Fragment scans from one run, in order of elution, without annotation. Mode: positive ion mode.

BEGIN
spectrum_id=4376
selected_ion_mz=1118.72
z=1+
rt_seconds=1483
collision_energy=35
peak_mz  Rel. Int.
470.03  29
609.33  100
868.13  58
938.66  67
1087.62  34
1102.68  61
END

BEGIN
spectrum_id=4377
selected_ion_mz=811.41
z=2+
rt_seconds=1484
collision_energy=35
peak_mz  Rel. Int.
666.39  12
680.18  67
681.02  16
722.79  16
736.71  100
737.47  36
788.29  14
789.04  6
793.54  13
1065.49  8
1066.41  7
1164.49  7
1165.56  25
1222.63  9
END

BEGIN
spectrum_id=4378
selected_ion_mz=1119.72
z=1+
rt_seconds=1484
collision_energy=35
peak_mz  Rel. Int.
427.01  53
573.17  16
588.17  13
754.00  74
922.31  100
1060.07  47
1076.88  32
END

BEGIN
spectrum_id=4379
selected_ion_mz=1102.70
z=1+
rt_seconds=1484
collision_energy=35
peak_mz  Rel. Int.
339.28  7
485.26  25
486.37  16
607.30  9
647.26  32
648.25  22
665.27  100
666.37  80
891.62  11
892.44  9
1043.41  9
1044.45  23
1083.76  19
1084.62  36
END

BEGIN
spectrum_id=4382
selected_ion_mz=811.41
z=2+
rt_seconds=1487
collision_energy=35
peak_mz  Rel. Int.
666.20  14
680.18  49
681.00  14
722.77  9
736.68  100
737.49  26
788.27  21
793.21  6
794.08  6
1065.52  6
1066.57  6
1164.48  15
1165.50  16
1222.63  6
END

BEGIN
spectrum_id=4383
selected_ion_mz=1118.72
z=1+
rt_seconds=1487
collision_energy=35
peak_mz  Rel. Int.
572.64  16
604.28  7
687.54  16
759.94  100
1028.48  45
1061.80  38
END

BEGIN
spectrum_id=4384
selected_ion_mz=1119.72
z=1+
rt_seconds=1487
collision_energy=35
peak_mz  Rel. Int.
334.36  14
618.25  18
692.11  29
810.89  81
924.93  39
945.99  16
948.41  42
956.98  46
1012.43  100
1061.35  25
1092.04  52
END

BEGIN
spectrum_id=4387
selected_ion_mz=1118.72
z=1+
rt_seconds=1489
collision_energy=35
peak_mz  Rel. Int.
597.41  100
905.19  51
1090.28  41
1100.56  54
END

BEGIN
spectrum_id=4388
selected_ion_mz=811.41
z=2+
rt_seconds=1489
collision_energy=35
peak_mz  Rel. Int.
666.01  11
680.09  44
680.93  14
722.70  12
736.63  100
737.45  19
788.16  18
793.17  6
1065.48  7
1066.49  5
1164.48  15
1165.53  11
1221.56  6
1222.49  6
END

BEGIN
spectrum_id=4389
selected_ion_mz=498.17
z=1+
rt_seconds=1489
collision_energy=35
peak_mz  Rel. Int.
142.06  3
169.04  1
186.19  2
201.08  9
207.16  6
219.15  80
259.30  4
292.20  8
302.14  4
336.02  100
368.41  3
369.02  12
381.02  13
444.10  3
END

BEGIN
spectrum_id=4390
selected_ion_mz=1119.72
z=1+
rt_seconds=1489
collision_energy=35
peak_mz  Rel. Int.
730.99  35
774.68  44
877.60  44
1003.32  50
1102.60  100
END

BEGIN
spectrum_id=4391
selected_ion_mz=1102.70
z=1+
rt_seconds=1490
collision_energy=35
peak_mz  Rel. Int.
485.26  21
486.25  28
607.25  15
608.34  6
647.32  29
648.36  29
665.27  100
666.31  94
892.44  23
971.47  8
1043.68  9
1044.54  27
1083.52  11
1084.53  51
END

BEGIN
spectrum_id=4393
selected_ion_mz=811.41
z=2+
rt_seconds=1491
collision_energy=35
peak_mz  Rel. Int.
666.07  18
679.76  30
680.50  44
722.65  17
736.30  60
737.01  100
788.16  22
788.91  7
793.64  15
801.78  9
1065.49  11
1164.54  17
1165.61  18
1221.52  7
END

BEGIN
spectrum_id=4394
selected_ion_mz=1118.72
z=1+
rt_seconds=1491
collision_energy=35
peak_mz  Rel. Int.
455.40  4
624.25  29
923.62  34
1010.06  16
1082.78  100
1100.70  19
1118.97  17
END

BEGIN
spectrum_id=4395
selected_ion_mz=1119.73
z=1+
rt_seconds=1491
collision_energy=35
peak_mz  Rel. Int.
459.18  16
586.21  87
810.55  45
909.52  33
990.97  64
1068.88  100
1075.47  31
1090.41  46
1099.70  66
1101.53  79
END

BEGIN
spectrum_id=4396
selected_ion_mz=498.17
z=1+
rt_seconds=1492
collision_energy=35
peak_mz  Rel. Int.
142.29  7
186.58  9
201.17  9
219.05  48
256.34  5
292.11  9
318.41  5
322.26  4
336.08  100
347.21  5
369.05  11
381.18  13
481.63  7
489.16  6
END

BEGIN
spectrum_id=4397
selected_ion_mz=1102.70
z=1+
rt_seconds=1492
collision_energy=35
peak_mz  Rel. Int.
485.20  27
486.21  21
607.38  8
608.29  8
647.25  30
648.37  31
665.24  100
666.27  78
891.61  7
892.41  12
893.50  7
1044.43  23
1083.58  14
1084.65  39
END

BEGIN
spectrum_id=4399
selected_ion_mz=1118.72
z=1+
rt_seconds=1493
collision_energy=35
peak_mz  Rel. Int.
730.62  8
907.64  58
912.93  17
973.52  44
978.89  88
1090.15  92
1100.64  100
END

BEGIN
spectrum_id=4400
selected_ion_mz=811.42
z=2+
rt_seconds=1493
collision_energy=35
peak_mz  Rel. Int.
666.23  15
680.16  51
680.96  14
722.71  10
728.05  7
736.70  100
737.47  28
788.26  21
793.27  8
794.00  8
1066.51  7
1164.57  13
1165.53  16
1222.58  8
END

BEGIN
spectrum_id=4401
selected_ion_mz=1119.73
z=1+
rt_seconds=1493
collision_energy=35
peak_mz  Rel. Int.
525.53  23
583.90  9
653.35  28
668.11  10
742.98  14
817.66  84
837.27  26
962.20  31
963.07  9
1078.88  67
1091.90  33
1100.63  75
1101.35  29
1105.66  100
END

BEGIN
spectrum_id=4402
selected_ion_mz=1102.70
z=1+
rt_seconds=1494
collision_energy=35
peak_mz  Rel. Int.
339.11  8
485.29  29
486.34  17
607.20  10
647.27  30
648.37  22
665.27  100
666.34  74
892.38  10
971.46  12
1043.20  9
1044.21  27
1083.77  21
1084.67  29
END

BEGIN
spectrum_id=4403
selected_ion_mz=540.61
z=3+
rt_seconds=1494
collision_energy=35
peak_mz  Rel. Int.
291.21  12
396.86  11
440.50  9
491.44  14
505.79  8
523.96  8
529.38  9
680.14  9
720.51  8
728.06  11
736.18  28
736.85  100
1038.24  9
1066.90  10
END

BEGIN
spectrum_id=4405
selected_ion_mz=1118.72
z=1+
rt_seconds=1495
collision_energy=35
peak_mz  Rel. Int.
876.56  17
894.57  100
972.41  91
1091.97  64
END

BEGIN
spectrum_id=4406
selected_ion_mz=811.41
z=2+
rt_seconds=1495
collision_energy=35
peak_mz  Rel. Int.
666.14  14
679.77  21
680.47  33
722.61  11
736.57  100
737.48  16
788.19  21
788.91  6
793.17  6
794.05  6
1065.45  6
1164.53  14
1165.54  14
1221.60  6
END

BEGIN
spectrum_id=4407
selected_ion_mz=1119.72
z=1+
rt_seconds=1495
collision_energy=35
peak_mz  Rel. Int.
759.10  4
852.58  19
865.67  4
888.13  11
894.34  15
910.21  13
1023.04  6
1076.67  93
1101.12  100
1104.66  37
1110.16  4
END

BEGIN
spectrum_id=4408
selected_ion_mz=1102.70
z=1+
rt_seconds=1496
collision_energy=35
peak_mz  Rel. Int.
485.28  25
486.21  29
607.33  10
608.33  10
647.23  25
648.37  34
665.27  100
666.36  100
892.32  12
893.41  10
971.41  11
1044.41  39
1083.87  31
1084.69  55
END

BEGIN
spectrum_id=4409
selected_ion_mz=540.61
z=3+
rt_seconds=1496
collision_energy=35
peak_mz  Rel. Int.
313.61  4
405.08  3
472.92  3
482.01  5
482.75  3
489.35  3
491.27  24
494.99  3
497.56  5
509.72  19
523.43  6
680.48  6
736.31  100
736.96  87
END

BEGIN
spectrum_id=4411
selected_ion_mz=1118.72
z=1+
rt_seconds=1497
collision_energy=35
peak_mz  Rel. Int.
390.25  8
520.12  64
642.15  100
893.87  54
1054.41  29
END

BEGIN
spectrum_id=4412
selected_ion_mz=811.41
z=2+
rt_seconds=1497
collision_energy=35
peak_mz  Rel. Int.
666.19  15
680.21  47
680.95  14
722.79  14
736.70  100
737.52  29
788.59  23
793.30  7
794.12  7
1065.53  7
1066.59  8
1164.54  13
1165.58  16
1222.62  7
END

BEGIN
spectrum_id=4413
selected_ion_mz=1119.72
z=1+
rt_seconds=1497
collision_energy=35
peak_mz  Rel. Int.
516.25  9
654.68  9
865.28  81
894.46  15
962.87  10
1045.29  100
1059.61  32
END

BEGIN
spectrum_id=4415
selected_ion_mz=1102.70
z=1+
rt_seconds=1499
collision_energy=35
peak_mz  Rel. Int.
485.28  24
486.26  26
607.24  11
608.11  12
647.21  32
648.24  32
665.29  100
666.27  100
892.36  15
893.46  10
1043.50  10
1044.41  33
1083.67  20
1084.67  44
END

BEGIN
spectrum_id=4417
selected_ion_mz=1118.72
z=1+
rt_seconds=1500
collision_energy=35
peak_mz  Rel. Int.
667.79  3
894.23  20
947.69  14
973.81  15
1051.17  28
1074.84  4
1101.18  100
END

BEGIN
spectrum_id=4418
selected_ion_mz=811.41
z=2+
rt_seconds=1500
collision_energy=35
peak_mz  Rel. Int.
666.47  10
680.16  50
681.00  12
722.66  14
736.65  100
737.47  21
788.01  6
788.61  15
793.22  6
801.77  6
1066.48  8
1164.56  15
1165.57  14
1222.53  7
END

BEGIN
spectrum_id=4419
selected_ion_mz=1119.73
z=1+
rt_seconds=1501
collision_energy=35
peak_mz  Rel. Int.
470.38  13
615.63  67
737.57  69
802.92  22
845.18  58
895.37  10
975.69  16
976.62  100
978.45  36
1087.45  17
1100.03  90
1104.61  44
END

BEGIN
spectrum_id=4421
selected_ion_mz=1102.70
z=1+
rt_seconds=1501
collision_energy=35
peak_mz  Rel. Int.
339.10  7
485.27  23
486.28  19
504.28  8
607.32  8
647.24  27
648.29  23
665.28  100
666.26  61
892.32  10
1043.48  13
1044.46  15
1083.57  20
1084.52  38
END

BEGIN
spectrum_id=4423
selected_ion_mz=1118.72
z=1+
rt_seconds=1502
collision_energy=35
peak_mz  Rel. Int.
353.38  29
893.38  100
1051.95  42
1073.88  54
END

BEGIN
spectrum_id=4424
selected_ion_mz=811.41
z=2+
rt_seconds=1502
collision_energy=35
peak_mz  Rel. Int.
666.12  13
680.06  48
680.98  9
722.65  10
727.90  7
736.59  100
737.40  17
787.81  10
788.54  14
793.59  10
1065.48  7
1164.52  15
1165.55  11
1221.59  5
END

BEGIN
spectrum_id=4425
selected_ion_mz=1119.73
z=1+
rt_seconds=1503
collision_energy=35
peak_mz  Rel. Int.
442.11  4
733.32  8
784.63  6
800.03  21
885.55  3
895.16  3
1063.81  19
1070.67  40
1083.45  15
1089.13  24
1091.57  7
1099.00  100
1101.17  11
END

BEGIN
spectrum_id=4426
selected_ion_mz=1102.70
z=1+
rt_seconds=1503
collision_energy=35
peak_mz  Rel. Int.
485.23  21
486.29  24
607.25  7
608.39  8
647.19  30
648.28  25
665.24  100
666.34  81
891.70  7
892.55  8
1043.63  13
1044.51  20
1083.59  18
1084.54  38
END

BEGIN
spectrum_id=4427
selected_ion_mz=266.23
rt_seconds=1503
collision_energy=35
peak_mz  Rel. Int.
166.02  10
167.04  7
173.99  8
174.99  4
202.08  85
209.27  3
222.05  4
223.02  6
225.03  5
237.95  100
239.02  4
249.03  12
250.01  15
250.99  57
END

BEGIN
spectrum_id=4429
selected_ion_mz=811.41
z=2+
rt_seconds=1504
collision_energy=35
peak_mz  Rel. Int.
666.30  13
679.82  11
680.50  45
722.73  14
736.78  100
737.65  29
788.25  15
789.04  6
793.99  8
1066.50  8
1164.59  13
1165.56  16
1166.47  6
1222.61  8
END

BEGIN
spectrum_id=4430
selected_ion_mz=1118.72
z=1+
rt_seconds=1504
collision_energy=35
peak_mz  Rel. Int.
430.46  11
444.20  19
480.35  22
779.96  100
894.36  7
971.33  30
1073.83  18
1084.09  51
1118.36  11
END

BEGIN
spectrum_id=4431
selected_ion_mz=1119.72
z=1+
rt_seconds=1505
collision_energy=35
peak_mz  Rel. Int.
544.43  4
623.62  6
668.41  20
682.55  8
688.66  10
689.41  4
722.43  12
841.73  3
895.32  12
939.33  8
947.66  100
962.70  11
1064.76  29
END

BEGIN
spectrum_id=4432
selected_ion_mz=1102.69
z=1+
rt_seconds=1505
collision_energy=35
peak_mz  Rel. Int.
485.26  24
486.27  22
487.34  9
607.27  8
647.23  31
648.34  22
665.24  97
666.25  100
892.49  10
893.39  11
989.37  8
1044.44  25
1083.85  18
1084.61  41
END

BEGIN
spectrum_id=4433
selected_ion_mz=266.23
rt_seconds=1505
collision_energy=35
peak_mz  Rel. Int.
138.17  3
165.99  8
167.07  5
173.93  9
191.25  2
202.04  45
208.31  2
225.04  4
237.95  100
238.97  3
248.15  16
249.09  10
250.27  15
251.12  42
END

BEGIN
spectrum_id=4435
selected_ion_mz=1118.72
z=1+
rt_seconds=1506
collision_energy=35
peak_mz  Rel. Int.
676.02  53
1016.34  41
1068.31  100
1097.26  78
1100.74  9
1102.70  9
END

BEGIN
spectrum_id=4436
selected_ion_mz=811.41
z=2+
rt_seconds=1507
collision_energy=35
peak_mz  Rel. Int.
666.16  14
680.13  53
681.02  11
722.41  7
723.07  12
736.70  100
737.48  33
788.18  14
788.91  8
793.23  7
1065.43  7
1164.51  16
1165.61  14
1221.49  6
END

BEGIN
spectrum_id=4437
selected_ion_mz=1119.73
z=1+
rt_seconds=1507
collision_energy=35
peak_mz  Rel. Int.
358.83  43
536.20  39
679.46  34
776.24  66
895.51  78
956.94  100
975.29  25
1072.32  25
1077.11  95
END

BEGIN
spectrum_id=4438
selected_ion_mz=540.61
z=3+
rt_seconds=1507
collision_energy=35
peak_mz  Rel. Int.
396.30  3
446.92  2
460.44  3
481.98  4
491.27  14
497.70  5
509.94  10
520.26  5
525.83  8
625.70  3
626.37  4
679.91  9
736.63  100
995.26  3
END

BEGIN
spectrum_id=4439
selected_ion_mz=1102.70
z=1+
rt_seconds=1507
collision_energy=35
peak_mz  Rel. Int.
339.22  9
485.25  23
486.25  26
608.31  11
647.31  33
648.35  25
665.26  93
666.37  100
892.47  19
893.43  9
1043.54  9
1044.42  27
1083.73  14
1084.60  49
END

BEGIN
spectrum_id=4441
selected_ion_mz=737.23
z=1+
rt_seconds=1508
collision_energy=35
peak_mz  Rel. Int.
207.12  12
291.09  1
351.14  12
369.02  100
574.56  2
END

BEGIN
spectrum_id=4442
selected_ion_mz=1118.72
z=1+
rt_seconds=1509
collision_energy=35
peak_mz  Rel. Int.
797.42  48
961.89  43
1046.24  30
1071.04  33
1091.22  100
1100.80  46
END

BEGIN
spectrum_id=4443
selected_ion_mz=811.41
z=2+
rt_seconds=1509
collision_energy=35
peak_mz  Rel. Int.
665.91  8
666.65  13
680.14  67
681.06  10
722.69  18
728.16  8
736.36  54
737.02  100
787.88  13
788.80  22
1065.47  8
1066.45  8
1164.56  23
1165.59  17
END

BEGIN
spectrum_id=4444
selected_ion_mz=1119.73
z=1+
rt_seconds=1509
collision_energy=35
peak_mz  Rel. Int.
475.13  16
620.00  4
939.03  8
1095.85  50
1101.34  42
1105.19  100
END

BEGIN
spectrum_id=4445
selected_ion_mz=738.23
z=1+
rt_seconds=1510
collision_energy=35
peak_mz  Rel. Int.
207.23  11
208.12  8
283.23  2
315.30  2
351.11  15
352.03  7
369.11  100
370.08  74
529.77  2
558.15  2
575.55  4
681.26  5
702.34  1
724.47  2
END

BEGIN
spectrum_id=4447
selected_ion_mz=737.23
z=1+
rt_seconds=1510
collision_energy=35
peak_mz  Rel. Int.
207.04  13
291.06  2
351.03  14
369.02  100
575.09  2
END

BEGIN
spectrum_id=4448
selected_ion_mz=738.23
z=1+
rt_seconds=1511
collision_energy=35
peak_mz  Rel. Int.
207.13  20
208.13  7
274.45  2
333.97  2
351.22  10
352.07  13
369.06  100
370.14  99
404.19  2
522.32  2
528.36  2
575.90  3
596.99  3
720.50  3
END

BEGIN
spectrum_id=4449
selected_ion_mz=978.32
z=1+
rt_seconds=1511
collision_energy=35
peak_mz  Rel. Int.
369.24  16
455.41  55
578.29  35
690.25  82
737.17  44
778.95  100
798.57  34
856.20  71
945.16  92
END

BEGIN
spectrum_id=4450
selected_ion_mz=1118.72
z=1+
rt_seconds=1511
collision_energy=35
peak_mz  Rel. Int.
457.39  6
501.60  23
567.04  8
746.38  28
955.41  49
974.98  100
1023.51  12
END

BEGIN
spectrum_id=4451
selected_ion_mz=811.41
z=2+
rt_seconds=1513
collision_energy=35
peak_mz  Rel. Int.
665.86  6
666.53  11
679.93  24
680.61  31
722.69  10
736.66  100
737.53  14
788.20  15
789.09  7
793.65  5
1065.44  5
1164.52  13
1165.58  12
1166.52  5
END

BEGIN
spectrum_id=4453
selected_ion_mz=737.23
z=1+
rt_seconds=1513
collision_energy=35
peak_mz  Rel. Int.
207.16  13
291.20  2
351.08  13
369.03  100
END

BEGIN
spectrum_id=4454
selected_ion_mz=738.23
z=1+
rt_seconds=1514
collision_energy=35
peak_mz  Rel. Int.
207.10  10
208.20  6
292.27  2
327.38  1
335.55  2
351.06  4
352.12  4
369.07  84
370.10  100
574.64  3
594.38  2
667.11  2
710.28  1
719.59  2
END

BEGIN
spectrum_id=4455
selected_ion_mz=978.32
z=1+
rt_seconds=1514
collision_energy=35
peak_mz  Rel. Int.
368.92  82
397.99  14
554.56  21
565.21  42
609.26  30
653.97  87
737.05  100
813.56  38
865.79  86
934.37  59
961.08  50
END

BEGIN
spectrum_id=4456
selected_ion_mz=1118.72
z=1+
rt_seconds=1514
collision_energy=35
peak_mz  Rel. Int.
742.21  27
749.17  73
785.24  65
848.13  48
881.11  17
893.76  20
952.62  16
1058.92  69
1099.38  100
END

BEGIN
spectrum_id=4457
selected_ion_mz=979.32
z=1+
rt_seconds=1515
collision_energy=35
peak_mz  Rel. Int.
369.17  13
558.54  50
638.28  68
906.61  100
922.90  43
925.09  61
942.13  40
961.60  36
963.77  11
END

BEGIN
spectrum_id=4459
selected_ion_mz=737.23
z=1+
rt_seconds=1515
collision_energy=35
peak_mz  Rel. Int.
207.20  14
263.10  1
291.24  1
351.04  12
369.10  100
END

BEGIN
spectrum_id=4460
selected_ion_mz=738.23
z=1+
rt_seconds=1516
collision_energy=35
peak_mz  Rel. Int.
207.15  12
208.26  14
217.85  1
273.10  2
292.14  2
351.12  16
352.08  15
369.09  100
370.05  96
370.68  3
532.09  2
566.20  3
617.34  1
710.50  3
END

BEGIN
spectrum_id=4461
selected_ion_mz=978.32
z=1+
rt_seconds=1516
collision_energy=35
peak_mz  Rel. Int.
633.99  11
707.27  42
739.53  19
756.10  20
816.05  100
831.35  35
880.61  24
891.34  83
909.16  17
916.19  95
929.92  65
949.40  100
951.42  97
963.56  37
END

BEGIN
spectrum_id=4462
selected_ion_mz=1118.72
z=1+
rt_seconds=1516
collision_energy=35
peak_mz  Rel. Int.
428.10  49
916.94  100
922.33  18
1009.03  18
1056.14  79
1094.86  60
1102.85  25
END

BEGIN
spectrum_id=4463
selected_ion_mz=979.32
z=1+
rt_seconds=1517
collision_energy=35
peak_mz  Rel. Int.
522.57  69
557.71  63
637.46  18
651.36  23
737.90  18
791.02  100
799.37  44
849.65  26
943.40  60
948.48  40
964.39  59
END

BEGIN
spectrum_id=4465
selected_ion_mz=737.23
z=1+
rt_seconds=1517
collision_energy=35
peak_mz  Rel. Int.
207.07  12
291.06  1
351.12  14
369.08  100
574.59  1
END

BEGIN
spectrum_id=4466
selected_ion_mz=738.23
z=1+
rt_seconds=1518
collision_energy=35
peak_mz  Rel. Int.
207.15  13
208.20  10
213.10  2
261.23  2
274.00  2
286.17  2
292.17  2
350.67  4
351.36  10
352.21  7
369.00  90
370.09  100
558.27  2
681.16  2
END

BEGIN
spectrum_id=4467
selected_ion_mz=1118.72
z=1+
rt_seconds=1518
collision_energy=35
peak_mz  Rel. Int.
609.37  28
633.11  23
634.18  24
647.28  27
894.26  14
956.12  29
972.82  19
1001.87  100
1086.27  19
END

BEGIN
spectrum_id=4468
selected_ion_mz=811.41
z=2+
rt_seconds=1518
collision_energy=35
peak_mz  Rel. Int.
666.58  8
680.10  40
681.01  8
722.34  5
723.04  9
736.65  100
737.55  22
787.82  8
788.42  11
801.80  5
1065.49  7
1164.51  14
1165.58  13
1222.55  6
END

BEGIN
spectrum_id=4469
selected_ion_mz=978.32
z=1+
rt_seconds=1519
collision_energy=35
peak_mz  Rel. Int.
369.08  51
444.08  43
450.25  52
608.39  40
643.22  50
680.66  37
845.03  100
877.14  80
961.45  12
END

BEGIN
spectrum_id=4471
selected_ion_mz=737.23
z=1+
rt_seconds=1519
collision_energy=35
peak_mz  Rel. Int.
207.11  14
290.98  2
351.01  11
369.02  100
574.58  1
680.29  1
END

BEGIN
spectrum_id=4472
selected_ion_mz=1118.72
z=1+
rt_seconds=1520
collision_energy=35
peak_mz  Rel. Int.
794.43  13
862.04  21
1016.95  38
1087.74  54
1096.55  82
1097.67  100
1106.09  26
END

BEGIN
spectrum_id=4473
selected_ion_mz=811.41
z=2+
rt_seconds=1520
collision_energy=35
peak_mz  Rel. Int.
666.40  8
679.83  26
680.53  30
722.68  13
727.95  5
736.58  100
737.48  17
787.84  7
788.51  12
793.60  7
1065.42  7
1164.58  14
1165.61  10
1221.52  5
END

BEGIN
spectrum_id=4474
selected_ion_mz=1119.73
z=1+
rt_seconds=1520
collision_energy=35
peak_mz  Rel. Int.
621.36  6
670.52  100
891.04  32
925.41  8
957.28  9
1095.35  7
END

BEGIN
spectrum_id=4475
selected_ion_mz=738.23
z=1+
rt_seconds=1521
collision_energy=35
peak_mz  Rel. Int.
207.21  16
208.21  6
219.00  4
263.22  7
277.86  4
315.04  6
351.05  20
352.13  6
368.47  21
369.17  72
370.19  100
667.33  5
681.44  11
735.64  6
END

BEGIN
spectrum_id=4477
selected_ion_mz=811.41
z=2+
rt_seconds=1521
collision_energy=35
peak_mz  Rel. Int.
666.28  11
667.02  6
680.23  55
681.07  10
722.67  8
723.33  7
728.06  8
736.71  100
737.48  29
788.50  20
793.90  6
1164.49  10
1165.51  16
1222.66  9
END

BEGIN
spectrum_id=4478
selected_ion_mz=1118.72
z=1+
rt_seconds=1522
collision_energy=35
peak_mz  Rel. Int.
627.46  13
830.04  8
893.31  17
894.28  60
952.03  23
956.58  14
1088.15  100
1100.20  6
END

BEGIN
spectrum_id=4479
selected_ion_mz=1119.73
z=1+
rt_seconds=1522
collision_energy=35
peak_mz  Rel. Int.
499.04  13
601.45  46
617.27  32
810.66  62
877.39  11
887.90  28
894.87  11
895.59  33
926.18  39
932.76  27
962.52  45
1075.16  55
1082.93  100
1088.39  79
END

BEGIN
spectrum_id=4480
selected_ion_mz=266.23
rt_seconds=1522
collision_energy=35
peak_mz  Rel. Int.
166.27  10
167.24  4
174.07  3
195.18  3
202.09  49
223.16  4
225.13  4
230.11  2
237.96  100
239.05  3
248.33  8
249.16  23
249.93  12
250.96  30
END

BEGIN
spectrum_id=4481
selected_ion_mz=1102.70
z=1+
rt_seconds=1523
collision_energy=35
peak_mz  Rel. Int.
485.26  27
486.25  22
607.22  12
608.11  6
647.24  22
648.27  27
665.27  80
666.36  100
892.43  14
893.41  9
971.45  8
1043.47  7
1044.53  22
1084.48  46
END

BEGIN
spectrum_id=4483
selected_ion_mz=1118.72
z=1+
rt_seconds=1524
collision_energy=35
peak_mz  Rel. Int.
460.15  52
748.53  98
751.61  100
894.47  37
938.25  22
1118.34  49
END

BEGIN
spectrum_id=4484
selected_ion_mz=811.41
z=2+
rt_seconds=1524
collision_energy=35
peak_mz  Rel. Int.
665.78  6
666.40  7
680.12  56
681.16  10
722.63  12
736.60  100
737.42  16
788.17  16
793.34  6
801.61  6
1065.51  7
1164.49  13
1165.51  13
1221.57  6
END

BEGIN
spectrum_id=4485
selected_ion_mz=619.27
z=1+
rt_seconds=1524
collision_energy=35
peak_mz  Rel. Int.
287.20  2
452.19  33
460.27  3
478.29  2
495.90  3
556.91  1
575.25  100
601.14  86
END

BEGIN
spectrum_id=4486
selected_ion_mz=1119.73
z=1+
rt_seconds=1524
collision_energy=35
peak_mz  Rel. Int.
615.53  12
636.04  15
722.77  19
752.64  12
770.55  9
832.71  33
864.31  7
895.34  32
913.28  15
1057.81  100
1075.88  12
END

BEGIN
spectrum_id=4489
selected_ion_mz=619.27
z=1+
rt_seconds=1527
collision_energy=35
peak_mz  Rel. Int.
287.23  2
452.23  38
460.34  4
478.23  2
496.06  2
556.81  2
575.17  100
601.17  90
END

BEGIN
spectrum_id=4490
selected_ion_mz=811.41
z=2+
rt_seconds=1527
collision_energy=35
peak_mz  Rel. Int.
666.15  14
680.16  47
681.07  10
722.67  13
736.65  100
737.49  24
787.89  8
788.60  15
1066.46  6
1164.59  15
1165.53  11
1166.55  5
1221.56  6
1222.63  7
END

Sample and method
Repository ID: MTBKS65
